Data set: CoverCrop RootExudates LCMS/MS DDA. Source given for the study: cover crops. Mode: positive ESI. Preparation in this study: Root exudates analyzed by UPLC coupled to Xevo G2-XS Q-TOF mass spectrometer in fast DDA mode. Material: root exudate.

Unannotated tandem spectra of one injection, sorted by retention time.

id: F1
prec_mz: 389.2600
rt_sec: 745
msms:
  316.185: 52
  283.257: 87
  247.126: 78
  247.098: 100
  246.150: 65
  241.198: 86
  231.126: 93
  216.181: 63
  203.091: 63
  191.087: 59
  189.071: 71
  181.070: 51
  161.042: 62
  153.038: 81
  149.050: 63
  97.100: 70
  93.069: 48
  83.089: 67

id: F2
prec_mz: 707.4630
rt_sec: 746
msms:
  707.472: 100
  698.490: 1
  682.469: 1
  661.405: 1
  593.333: 1
  593.171: 1
  576.389: 1
  563.494: 1
  536.903: 1
  430.301: 1
  421.315: 1
  417.248: 1
  373.244: 1
  331.191: 1
  276.937: 1
  235.158: 1
  229.078: 1
  137.077: 1

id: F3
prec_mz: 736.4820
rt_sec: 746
msms:
  709.448: 59
  697.325: 54
  668.276: 54
  649.555: 54
  577.312: 95
  562.885: 51
  559.328: 51
  536.778: 51
  491.909: 100
  481.185: 76
  458.171: 62
  453.497: 95
  380.916: 68
  370.184: 57
  339.158: 54
  263.055: 51
  217.076: 54
  164.023: 54

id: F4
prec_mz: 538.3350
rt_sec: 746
msms:
  482.287: 41
  465.955: 31
  462.008: 29
  430.173: 25
  414.813: 33
  354.255: 31
  349.251: 26
  347.262: 26
  347.182: 24
  335.148: 28
  307.037: 29
  256.276: 45
  175.113: 33
  159.035: 28
  158.119: 29
  139.041: 24
  118.092: 100
  116.052: 34

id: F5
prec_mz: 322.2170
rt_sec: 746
msms:
  282.045: 59
  281.154: 81
  281.046: 59
  280.208: 100
  277.091: 69
  267.106: 69
  267.016: 62
  253.177: 66
  250.081: 88
  249.179: 72
  249.118: 59
  247.130: 88
  211.126: 59
  199.096: 75
  180.095: 59
  153.004: 88
  133.097: 62
  123.115: 56

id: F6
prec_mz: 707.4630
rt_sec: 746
msms:
  690.743: 65
  638.168: 32
  594.619: 100
  551.321: 38
  487.098: 38
  484.193: 34
  480.868: 41
  395.245: 34
  373.017: 51
  347.124: 54
  253.970: 36
  117.091: 38

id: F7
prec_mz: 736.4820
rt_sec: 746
msms:
  726.121: 50
  704.601: 45
  695.307: 100
  655.960: 66
  637.384: 59
  629.436: 75
  624.352: 52
  587.174: 77
  495.466: 41
  463.279: 43
  443.199: 45
  369.152: 45
  321.142: 50
  287.121: 48
  259.090: 70
  234.114: 41
  233.128: 41
  135.085: 55

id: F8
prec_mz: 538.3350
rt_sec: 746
msms:
  497.353: 27
  497.282: 51
  442.468: 30
  408.263: 33
  365.273: 27
  365.250: 41
  356.286: 29
  337.286: 34
  310.364: 29
  269.140: 29
  256.272: 30
  245.176: 30
  182.080: 27
  175.040: 30
  147.120: 52
  135.047: 27
  132.109: 100
  107.973: 33

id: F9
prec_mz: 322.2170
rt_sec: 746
msms:
  308.052: 37
  282.232: 49
  282.210: 37
  281.049: 41
  280.210: 39
  279.089: 67
  265.192: 80
  260.150: 59
  235.124: 43
  221.127: 37
  219.135: 35
  196.109: 35
  183.116: 100
  163.081: 37
  160.904: 39
  135.041: 49
  121.025: 37
  105.090: 43

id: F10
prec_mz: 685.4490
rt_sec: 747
msms:
  667.560: 92
  645.331: 67
  639.506: 81
  639.324: 61
  602.443: 72
  586.510: 64
  583.510: 69
  524.434: 67
  499.726: 86
  485.193: 78
  428.775: 72
  362.292: 100
  355.061: 61
  347.968: 86
  231.166: 97
  177.108: 97
  157.119: 58
  147.030: 61

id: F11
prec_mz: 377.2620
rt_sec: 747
msms:
  377.265: 41
  341.264: 99
  336.205: 61
  327.301: 43
  301.078: 52
  248.189: 45
  245.239: 91
  221.130: 63
  200.240: 49
  191.094: 54
  175.033: 43
  165.093: 45
  165.071: 37
  164.058: 49
  163.066: 78
  163.056: 100
  145.108: 42
  135.118: 54

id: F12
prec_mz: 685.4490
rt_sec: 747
msms:
  685.458: 100
  675.988: 1
  640.432: 1
  639.584: 1
  627.885: 1
  617.455: 1
  605.380: 1
  594.896: 1
  543.881: 1
  467.799: 1
  427.148: 1
  415.247: 1
  373.201: 1
  340.060: 1
  311.080: 1
  296.108: 1
  291.192: 1
  171.133: 1

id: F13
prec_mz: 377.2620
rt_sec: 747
msms:
  360.287: 38
  359.270: 75
  341.299: 44
  303.204: 44
  277.242: 34
  264.062: 33
  217.114: 41
  193.082: 54
  192.120: 47
  191.088: 51
  184.127: 34
  179.089: 33
  177.081: 45
  177.065: 33
  163.055: 100
  161.140: 33
  161.125: 34
  95.086: 28

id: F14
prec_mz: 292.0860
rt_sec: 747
msms:
  277.098: 100
  277.089: 76
  263.134: 29
  261.066: 34
  223.124: 27
  219.172: 31
  207.112: 29
  177.029: 32
  173.133: 53
  157.097: 25
  141.062: 35
  139.108: 27
  131.085: 36
  126.995: 25
  120.084: 28
  111.079: 25
  91.052: 28
  83.051: 32

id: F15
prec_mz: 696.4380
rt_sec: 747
msms:
  661.486: 7
  660.359: 12
  655.406: 8
  650.414: 7
  637.151: 6
  565.320: 8
  419.265: 11
  406.247: 7
  394.822: 9
  333.018: 17
  319.042: 7
  312.310: 11
  312.296: 12
  311.294: 100
  234.899: 6
  186.116: 9
  175.129: 9
  134.094: 10

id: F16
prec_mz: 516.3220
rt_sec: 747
msms:
  475.387: 56
  475.307: 92
  434.962: 62
  423.212: 49
  419.226: 64
  389.281: 77
  368.160: 72
  363.188: 100
  316.233: 74
  315.167: 49
  297.193: 67
  273.109: 67
  240.938: 51
  228.181: 51
  222.112: 51
  164.077: 54
  107.045: 51
  101.078: 64

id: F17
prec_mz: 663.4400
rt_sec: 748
msms:
  663.447: 100
  633.796: 3
  618.263: 2
  597.887: 3
  478.831: 3
  476.342: 3
  476.107: 4
  435.746: 7
  431.053: 3
  422.689: 3
  364.206: 5
  329.255: 4
  328.956: 2
  310.858: 2
  301.007: 2
  255.147: 4
  217.186: 3
  206.128: 2

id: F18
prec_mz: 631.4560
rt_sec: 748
msms:
  604.326: 45
  587.396: 56
  549.972: 36
  539.520: 49
  529.960: 44
  495.365: 100
  494.027: 78
  456.363: 55
  415.343: 53
  413.471: 33
  371.213: 40
  360.209: 38
  346.016: 47
  289.172: 38
  263.151: 35
  248.968: 38
  245.097: 36
  223.145: 98

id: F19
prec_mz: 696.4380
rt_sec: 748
msms:
  696.447: 12
  661.938: 6
  650.357: 7
  548.348: 8
  521.894: 6
  468.369: 7
  445.307: 7
  418.009: 6
  412.363: 6
  367.241: 32
  311.305: 85
  311.292: 100
  267.140: 6
  251.162: 13
  238.185: 7
  156.103: 6
  118.093: 9
  101.101: 6

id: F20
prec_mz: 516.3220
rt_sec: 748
msms:
  495.320: 100
  475.348: 30
  475.329: 84
  475.312: 52
  471.308: 36
  364.363: 71
  355.163: 30
  331.099: 32
  259.172: 33
  235.170: 45
  229.923: 36
  217.157: 57
  211.066: 33
  194.162: 35
  179.109: 65
  136.162: 52
  133.092: 49
  126.086: 29

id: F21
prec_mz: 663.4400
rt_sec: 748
msms:
  627.386: 35
  606.911: 29
  592.271: 34
  523.484: 41
  510.377: 91
  407.285: 29
  371.171: 29
  318.213: 29
  301.083: 29
  283.851: 49
  277.150: 32
  258.940: 32
  243.113: 28
  239.178: 100
  233.178: 53
  151.074: 35
  133.091: 40
  57.031: 26

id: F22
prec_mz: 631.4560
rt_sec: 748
msms:
  613.456: 30
  595.325: 33
  534.401: 60
  518.337: 36
  516.914: 27
  471.296: 33
  425.344: 31
  416.968: 43
  416.285: 29
  362.027: 31
  339.270: 47
  323.124: 37
  279.131: 100
  257.100: 29
  252.239: 50
  233.178: 74
  117.094: 43
  101.061: 29

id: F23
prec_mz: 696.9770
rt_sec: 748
msms:
  680.376: 16
  580.357: 16
  546.575: 22
  471.721: 21
  401.187: 16
  329.187: 16
  312.303: 36
  311.301: 100
  311.292: 52
  228.820: 45
  223.144: 16
  206.135: 16
  193.110: 18
  179.109: 16
  157.122: 17
  157.084: 21
  143.110: 20
  117.087: 28

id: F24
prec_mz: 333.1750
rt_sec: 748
msms:
  315.193: 61
  306.219: 100
  305.077: 70
  296.229: 37
  292.262: 70
  263.198: 79
  252.178: 46
  247.163: 67
  245.952: 35
  241.080: 58
  227.163: 39
  208.126: 44
  188.032: 35
  181.103: 53
  173.023: 37
  172.109: 51
  135.020: 51
  128.986: 42

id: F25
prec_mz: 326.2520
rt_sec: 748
msms:
  326.253: 70
  309.145: 26
  297.171: 26
  296.061: 24
  286.108: 37
  285.109: 100
  285.097: 36
  284.054: 32
  269.098: 25
  256.264: 44
  253.108: 31
  252.925: 23
  200.176: 28
  197.123: 37
  170.107: 68
  121.067: 39
  107.090: 35
  96.088: 23

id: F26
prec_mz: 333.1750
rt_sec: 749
msms:
  298.267: 100
  296.237: 47
  291.266: 76
  274.996: 47
  235.138: 58
  221.117: 55
  219.013: 55
  191.053: 47
  171.126: 95
  111.046: 53
  107.962: 55

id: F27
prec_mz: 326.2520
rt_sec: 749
msms:
  309.136: 12
  286.987: 11
  286.264: 14
  286.113: 11
  285.113: 14
  257.268: 19
  256.267: 100
  252.991: 16
  240.168: 12
  217.899: 17
  209.104: 14
  186.186: 12
  182.836: 19
  174.874: 28
  159.120: 12
  135.043: 18
  107.087: 11
  98.964: 11

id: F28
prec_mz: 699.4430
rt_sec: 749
msms:
  677.210: 20
  671.456: 26
  654.465: 37
  633.427: 79
  600.296: 23
  545.317: 31
  537.158: 29
  519.040: 28
  504.546: 20
  500.325: 24
  439.318: 24
  335.172: 55
  312.299: 20
  301.079: 19
  292.201: 100
  245.170: 18
  242.841: 33
  229.131: 27

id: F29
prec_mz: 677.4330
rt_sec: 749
msms:
  677.441: 100
  641.425: 4
  624.349: 2
  605.407: 2
  601.300: 2
  513.101: 2
  501.513: 2
  491.279: 2
  383.104: 3
  373.193: 4
  363.296: 2
  301.074: 2
  239.169: 2
  217.112: 2
  160.081: 2

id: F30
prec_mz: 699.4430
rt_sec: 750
msms:
  697.810: 49
  670.360: 45
  653.369: 67
  653.294: 61
  650.371: 84
  582.182: 41
  580.790: 57
  555.295: 67
  546.319: 41
  492.998: 51
  483.369: 100
  468.753: 55
  453.285: 63
  427.980: 51
  386.932: 71
  356.322: 41
  346.941: 57
  171.124: 55

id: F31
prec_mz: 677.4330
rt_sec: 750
msms:
  649.442: 26
  641.926: 30
  641.445: 100
  641.378: 28
  637.338: 22
  635.256: 22
  633.350: 30
  632.403: 35
  589.482: 23
  576.264: 28
  564.525: 33
  555.976: 27
  497.932: 25
  369.235: 28
  298.153: 23
  296.869: 41
  159.118: 22

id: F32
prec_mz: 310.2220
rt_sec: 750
msms:
  296.145: 96
  295.075: 50
  292.220: 46
  283.151: 45
  269.208: 38
  252.179: 52
  248.154: 48
  242.048: 54
  222.230: 38
  175.057: 43
  163.078: 54
  158.151: 38
  158.105: 100
  133.110: 95
  109.108: 77
  95.088: 50
  83.086: 38
  80.951: 39

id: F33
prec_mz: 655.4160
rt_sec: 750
msms:
  655.422: 100
  644.086: 13
  615.357: 17
  612.913: 13
  611.340: 10
  583.470: 11
  579.324: 10
  491.274: 10
  456.099: 14
  443.147: 9
  421.347: 11
  383.946: 14
  334.054: 11
  326.197: 16
  312.303: 11
  281.172: 14
  237.073: 10
  175.033: 11

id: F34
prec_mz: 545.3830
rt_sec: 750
msms:
  523.344: 54
  516.817: 49
  454.297: 100
  413.307: 80
  403.140: 54
  385.239: 62
  378.987: 82
  325.139: 54
  264.903: 62
  233.121: 49
  231.108: 56
  188.095: 64
  186.125: 80
  184.040: 56
  172.107: 59
  153.134: 67
  95.086: 64
  83.093: 69

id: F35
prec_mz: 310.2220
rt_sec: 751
msms:
  295.200: 28
  294.218: 29
  294.145: 36
  281.176: 24
  281.117: 25
  266.172: 24
  252.168: 24
  251.083: 27
  223.154: 100
  213.137: 40
  186.943: 23
  186.132: 34
  184.109: 23
  152.073: 31
  129.073: 33
  117.069: 24
  107.085: 25
  93.070: 35

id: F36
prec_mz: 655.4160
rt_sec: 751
msms:
  638.211: 41
  615.332: 32
  613.448: 100
  597.290: 36
  593.368: 37
  572.314: 37
  435.163: 42
  351.208: 97
  342.020: 44
  336.138: 44
  319.972: 59
  315.201: 61
  299.102: 42
  275.021: 34
  251.053: 56
  184.075: 41
  156.140: 31
  147.110: 32

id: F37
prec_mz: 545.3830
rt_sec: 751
msms:
  500.294: 22
  498.361: 21
  482.290: 23
  475.140: 22
  443.233: 26
  429.170: 25
  426.290: 21
  411.354: 46
  403.058: 31
  364.906: 100
  317.154: 37
  295.174: 54
  286.239: 23
  259.243: 22
  245.144: 24
  223.210: 32
  121.996: 20
  107.976: 69

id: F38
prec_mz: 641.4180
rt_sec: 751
msms:
  612.397: 30
  600.393: 45
  600.260: 36
  523.193: 59
  449.315: 35
  431.348: 30
  407.237: 32
  387.205: 36
  353.028: 41
  342.232: 32
  325.137: 36
  310.222: 51
  283.266: 100
  282.218: 36
  255.249: 36
  235.054: 35
  142.119: 56
  89.062: 58

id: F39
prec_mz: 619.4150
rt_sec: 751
msms:
  607.648: 41
  602.293: 57
  576.165: 38
  503.394: 41
  405.033: 31
  387.806: 31
  371.211: 36
  341.141: 34
  299.101: 33
  275.168: 57
  258.149: 31
  171.115: 100
  143.112: 31
  117.093: 31
  115.078: 48

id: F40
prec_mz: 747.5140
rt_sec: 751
msms:
  722.006: 27
  713.954: 22
  681.466: 19
  645.416: 24
  633.731: 24
  564.295: 26
  541.843: 19
  505.340: 20
  454.820: 26
  444.154: 100
  401.098: 24
  365.049: 20
  275.983: 47
  234.134: 20
  175.138: 21
  139.078: 41
  99.085: 31
  59.046: 18

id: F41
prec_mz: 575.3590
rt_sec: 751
msms:
  557.479: 49
  539.351: 43
  535.328: 81
  534.966: 57
  534.395: 43
  431.170: 75
  427.420: 47
  400.144: 43
  377.107: 60
  376.250: 53
  347.136: 55
  335.156: 51
  321.763: 43
  286.962: 94
  268.132: 68
  189.061: 42
  177.172: 100
  158.964: 72

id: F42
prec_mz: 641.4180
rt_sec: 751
msms:
  614.341: 46
  613.434: 100
  612.407: 33
  601.336: 25
  601.271: 31
  584.369: 35
  539.143: 74
  497.689: 28
  454.293: 25
  275.155: 25
  208.009: 33
  175.131: 39
  145.066: 40
  123.086: 74

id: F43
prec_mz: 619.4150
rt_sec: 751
msms:
  613.808: 26
  601.377: 39
  543.703: 100
  538.243: 22
  511.659: 31
  508.815: 26
  505.398: 28
  462.307: 23
  451.352: 31
  389.256: 24
  339.291: 22
  311.214: 31
  308.872: 21
  261.073: 24
  233.107: 22
  217.047: 29
  198.936: 21
  166.108: 43

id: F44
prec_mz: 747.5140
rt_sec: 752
msms:
  723.502: 64
  664.971: 47
  606.535: 47
  605.342: 47
  603.463: 43
  562.080: 94
  550.359: 55
  544.308: 43
  527.143: 53
  475.990: 72
  460.204: 43
  458.187: 58
  453.328: 70
  421.163: 100
  262.116: 41
  257.243: 40
  255.166: 66
  219.174: 58

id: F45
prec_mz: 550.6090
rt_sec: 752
msms:
  516.859: 84
  407.361: 84
  218.878: 100

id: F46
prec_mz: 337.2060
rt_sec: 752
msms:
  310.230: 25
  309.346: 30
  295.163: 18
  291.196: 69
  263.157: 31
  256.263: 100
  255.078: 18
  249.150: 31
  235.177: 24
  225.158: 26
  193.109: 20
  179.106: 24
  150.021: 18
  149.055: 28
  125.026: 19
  123.039: 20
  107.090: 29
  100.119: 18

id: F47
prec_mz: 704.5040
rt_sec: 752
msms:
  704.495: 39
  687.485: 7
  669.301: 9
  656.985: 6
  599.271: 35
  587.377: 6
  564.524: 24
  564.501: 51
  563.787: 12
  563.502: 100
  563.481: 39
  481.173: 16
  452.177: 8
  427.315: 8
  392.806: 7
  266.235: 6
  117.093: 8
  95.082: 10

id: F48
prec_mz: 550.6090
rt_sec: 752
msms:
  516.836: 76
  505.764: 71
  195.191: 100

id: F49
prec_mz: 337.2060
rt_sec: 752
msms:
  320.167: 15
  309.174: 14
  263.203: 47
  256.271: 100
  256.252: 45
  249.182: 41
  233.149: 23
  226.221: 13
  219.182: 19
  219.097: 17
  214.178: 24
  201.049: 16
  199.136: 16
  193.091: 17
  190.120: 13
  149.053: 26
  83.092: 20
  71.082: 13

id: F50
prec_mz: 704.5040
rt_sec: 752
msms:
  704.502: 31
  565.499: 7
  564.535: 5
  564.505: 7
  563.535: 13
  563.502: 100
  562.306: 5
  511.474: 5
  507.334: 6
  360.754: 4
  353.232: 5
  259.199: 9
  251.167: 4
  215.147: 4
  157.099: 6
  149.131: 6

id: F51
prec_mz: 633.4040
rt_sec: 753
msms:
  626.389: 46
  613.033: 26
  600.356: 34
  593.249: 32
  585.239: 38
  545.527: 100
  520.248: 26
  469.136: 26
  391.225: 33
  360.320: 28
  345.220: 29
  322.919: 39
  287.125: 36
  268.276: 39
  252.260: 57
  232.980: 37
  208.886: 28
  115.075: 32

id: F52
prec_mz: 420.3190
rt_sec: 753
msms:
  404.254: 56
  381.308: 53
  380.316: 100
  380.296: 44
  380.285: 44
  379.314: 51
  379.292: 53
  374.040: 44
  237.174: 73
  220.167: 51
  216.105: 42
  211.037: 69
  176.148: 84
  156.988: 60
  135.113: 44
  109.107: 96
  79.055: 53
  55.054: 62

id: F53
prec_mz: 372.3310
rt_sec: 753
msms:
  372.332: 100
  361.841: 14
  354.208: 12
  313.112: 22
  277.006: 19
  268.150: 12
  255.163: 12
  248.210: 16
  246.135: 13
  245.128: 21
  233.069: 14
  222.189: 12
  189.078: 12
  176.160: 15
  162.129: 18
  135.047: 19
  125.023: 11
  109.105: 15

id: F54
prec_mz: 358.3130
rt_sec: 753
msms:
  358.314: 100
  356.291: 6
  354.132: 7
  341.245: 10
  340.315: 17
  340.267: 7
  324.281: 7
  318.763: 7
  300.266: 6
  271.974: 5
  257.228: 9
  218.184: 7
  217.105: 6
  208.043: 6
  181.031: 5
  176.054: 6
  161.042: 6
  81.072: 7

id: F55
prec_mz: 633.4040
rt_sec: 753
msms:
  593.306: 33
  549.338: 33
  507.308: 48
  487.379: 42
  480.996: 67
  403.437: 78
  395.259: 37
  385.259: 35
  377.914: 42
  340.773: 37
  284.095: 33
  271.119: 43
  265.177: 35
  254.151: 55
  207.069: 33
  185.051: 42
  175.138: 100
  118.970: 32

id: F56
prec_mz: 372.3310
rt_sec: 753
msms:
  356.244: 35
  354.321: 100
  341.079: 36
  338.295: 38
  332.294: 32
  331.273: 39
  313.169: 30
  269.011: 33
  267.015: 83
  266.986: 30
  262.993: 36
  218.125: 92
  208.986: 44
  201.131: 33
  173.131: 36
  164.116: 30
  151.111: 47
  73.032: 42

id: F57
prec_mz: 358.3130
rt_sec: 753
msms:
  358.311: 100
  341.314: 13
  340.317: 10
  322.228: 12
  317.214: 20
  301.144: 14
  276.135: 11
  259.233: 17
  233.106: 10
  220.212: 27
  205.201: 20
  202.164: 14
  199.023: 12
  191.081: 10
  161.042: 24
  115.018: 16
  112.962: 10
  88.019: 23

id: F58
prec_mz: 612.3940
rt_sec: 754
msms:
  604.803: 67
  579.857: 69
  557.856: 92
  550.451: 72
  549.394: 53
  547.802: 72
  501.199: 56
  485.686: 61
  437.395: 53
  401.780: 61
  376.918: 56
  361.193: 56
  329.196: 50
  312.304: 100
  275.195: 50
  227.199: 56
  107.967: 56
  101.063: 50

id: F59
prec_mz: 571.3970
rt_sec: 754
msms:
  531.371: 60
  530.368: 60
  500.760: 45
  490.948: 48
  463.930: 50
  406.250: 85
  378.285: 88
  375.922: 53
  365.135: 60
  297.113: 45
  252.201: 50
  191.042: 78
  177.111: 75
  166.118: 60
  140.069: 45
  133.078: 50
  89.057: 100
  80.946: 45

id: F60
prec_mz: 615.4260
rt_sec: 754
msms:
  574.403: 17
  555.496: 40
  531.063: 18
  518.350: 29
  517.454: 27
  439.367: 18
  415.126: 20
  414.181: 18
  401.297: 23
  334.251: 19
  329.204: 100
  323.159: 19
  309.845: 17
  295.032: 18
  294.177: 29
  275.092: 22
  117.091: 19
  89.065: 17
